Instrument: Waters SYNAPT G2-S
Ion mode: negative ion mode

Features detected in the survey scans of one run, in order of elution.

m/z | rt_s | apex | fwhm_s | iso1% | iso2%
400.867 | 197 | 2.9e2 | 36 | - | -
242.873 | 197 | 2.5e2 | 14 | - | -
134.866 | 197 | 2.1e2 | 15 | - | -
439.821 | 197 | 1.9e2 | 11 | - | -
182.954 | 197 | 1.7e2 | 6 | - | -
166.866 | 197 | 1.4e2 | 10 | - | -
570.889 | 198 | 3.1e2 | 190 | - | -
323.856 | 198 | 2.6e2 | 40 | - | -
214.912 | 198 | 2.4e2 | 20 | - | -
322.855 | 198 | 2.3e2 | 6 | - | -
524.844 | 198 | 2.2e2 | 8 | - | -
268.869 | 198 | 2.0e2 | 10 | - | -
752.802 | 198 | 1.6e2 | 9 | - | -
89.025 | 200 | 3.9e2 | 13 | - | -
358.935 | 200 | 3.2e2 | 74 | - | -
686.818 | 200 | 3.1e2 | 12 | - | -
528.827 | 200 | 2.6e2 | 6 | - | -
550.836 | 200 | 2.6e2 | 8 | - | -
796.780 | 200 | 1.8e2 | 8 | - | -
258.916 | 201 | 3.7e2 | 19 | - | -
648.825 | 201 | 3.6e2 | 48 | - | -
770.766 | 201 | 3.4e2 | 5 | - | -
604.868 | 201 | 2.5e2 | 45 | - | -
428.900 | 202 | 6.1e2 | 13 | - | -
246.921 | 202 | 3.5e2 | 47 | - | -
596.815 | 202 | 3.4e2 | 12 | - | -
676.823 | 202 | 2.7e2 | 11 | - | -
416.895 | 202 | 2.3e2 | 10 | - | -
388.838 | 202 | 2.3e2 | 14 | - | -
588.838 | 202 | 1.7e2 | 8 | - | -
544.830 | 203 | 2.6e2 | 12 | - | -
164.895 | 203 | 2.5e2 | 44 | - | -
556.858 | 203 | 2.1e2 | 46 | - | -
225.869 | 203 | 2.0e2 | 16 | - | -
874.718 | 203 | 1.7e2 | 9 | - | -
634.798 | 204 | 4.2e2 | 54 | - | -
292.985 | 204 | 3.8e2 | 22 | - | -
686.812 | 204 | 3.6e2 | 23 | - | -
475.835 | 204 | 3.5e2 | 20 | - | -
536.843 | 204 | 2.9e2 | 23 | - | -
